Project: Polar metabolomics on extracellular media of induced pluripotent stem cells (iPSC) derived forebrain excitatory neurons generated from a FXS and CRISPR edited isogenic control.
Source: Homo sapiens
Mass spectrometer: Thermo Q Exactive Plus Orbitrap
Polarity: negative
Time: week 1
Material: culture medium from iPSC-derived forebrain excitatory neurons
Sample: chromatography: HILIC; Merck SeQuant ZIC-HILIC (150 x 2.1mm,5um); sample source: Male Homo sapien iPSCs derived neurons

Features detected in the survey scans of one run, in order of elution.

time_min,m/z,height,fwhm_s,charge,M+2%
10.52,192.919,3.5e4,39,-,-
10.52,168.041,3.5e4,15,-,-
10.52,259.095,3.4e4,10,-,-
10.52,187.081,3.4e4,10,-,-
10.52,167.045,3.4e4,7,-,-
10.53,352.089,3.3e4,12,1,-
10.55,134.046,2.4e5,20,-,-
10.55,183.067,1.3e5,18,-,-
10.55,156.056,1.1e5,25,-,-
10.55,200.094,1.1e5,28,-,-
10.55,191.057,9.6e4,26,-,-
10.55,165.077,7.2e4,76,-,-
10.55,213.078,6.9e4,220,-,-
10.55,212.057,6.4e4,9,-,-
10.55,148.961,6.2e4,57,-,-
10.55,252.101,6.1e4,39,-,-
10.55,115.029,6.0e4,19,-,-
10.55,158.054,5.7e4,7,-,-
10.55,218.068,5.4e4,26,-,-
10.55,197.083,4.9e4,26,-,-
10.55,219.088,4.7e4,25,-,-
10.55,146.046,4.6e4,15,-,-
10.55,262.908,4.6e4,32,-,-
10.55,218.104,4.5e4,55,-,-
10.55,176.941,4.4e4,38,-,-
10.55,174.041,4.3e4,6,-,-
10.55,238.085,3.1e4,7,-,-
10.55,240.100,3.0e4,7,-,-
10.60,117.019,1.6e5,4,-,-
10.60,122.966,4.8e4,58,-,-
10.60,78.966,3.3e4,10,-,-
10.60,134.054,3.0e4,6,-,-
10.62,321.131,6.1e4,19,1,-
10.62,75.993,3.2e4,29,-,-
10.64,78.958,1.6e5,38,-,-
10.64,191.093,8.4e4,42,-,-
10.64,136.949,3.3e4,15,-,-
10.67,74.992,1.8e5,31,-,-
10.67,230.105,8.1e4,4,-,-
10.67,242.105,6.6e4,8,-,-
10.67,211.097,4.3e4,16,-,-
10.67,249.090,4.2e4,3,-,-
10.67,207.088,3.8e4,16,-,-
10.67,268.096,3.6e4,6,-,-
10.67,258.100,3.3e4,8,-,-
10.67,250.085,3.3e4,6,-,-
10.67,80.010,3.1e4,15,-,-
10.67,235.074,3.0e4,4,-,-
10.72,202.073,2.5e5,26,-,-
10.72,228.089,1.4e5,4,-,-
10.72,117.020,1.3e5,15,-,-
10.72,89.013,1.1e5,25,-,-
10.72,119.060,1.1e5,32,-,-
10.72,143.035,9.6e4,19,-,-
10.72,137.046,8.0e4,16,-,-
10.72,226.073,7.7e4,4,-,-
10.72,229.084,7.4e4,3,-,-
10.72,146.965,6.1e4,32,-,-
10.72,276.973,5.9e4,12,-,-
10.72,172.070,5.6e4,55,-,-
10.72,201.089,5.3e4,6,-,-
10.72,117.045,5.1e4,25,-,-
10.72,153.030,5.1e4,31,-,-
10.72,144.019,5.0e4,9,-,-
10.72,222.078,4.9e4,3,-,-
10.72,253.121,4.7e4,4,-,-
10.72,246.100,4.7e4,7,-,-
10.72,164.065,4.3e4,19,-,-
10.72,227.105,4.3e4,5,-,-
10.72,181.051,4.0e4,9,-,-
10.72,220.084,4.0e4,7,-,-
10.72,122.071,3.7e4,39,-,-
10.72,226.109,3.4e4,8,-,-
10.72,240.100,3.3e4,9,-,-
10.72,254.105,3.3e4,10,-,-
10.72,188.046,3.2e4,6,-,-
10.72,297.153,3.0e4,35,-,-
10.72,248.079,2.9e4,4,-,-
10.72,174.030,2.9e4,7,-,-
10.74,78.958,1.6e5,32,-,-
10.74,160.070,4.1e4,9,-,-
10.74,136.014,3.9e4,9,-,-
10.74,158.126,3.7e4,38,-,-
10.74,122.054,3.5e4,23,-,-
10.79,139.006,3.1e4,7,-,-
10.81,155.045,3.2e4,15,-,-
10.81,83.012,3.0e4,7,-,-
10.84,194.905,1.4e5,32,-,-
10.84,88.987,1.3e5,12,-,-
10.84,137.046,6.5e4,7,-,-
10.84,192.910,6.1e4,7,-,-
10.84,176.046,5.2e4,9,-,-
10.84,76.003,4.6e4,7,-,-
10.84,176.057,4.6e4,7,-,-
10.84,201.089,4.3e4,12,-,-
10.84,240.871,4.1e4,34,-,-
10.84,265.148,3.8e4,12,-,-
10.84,224.906,3.6e4,8,-,-
10.84,106.980,3.4e4,22,-,-
10.84,237.871,3.4e4,10,-,-
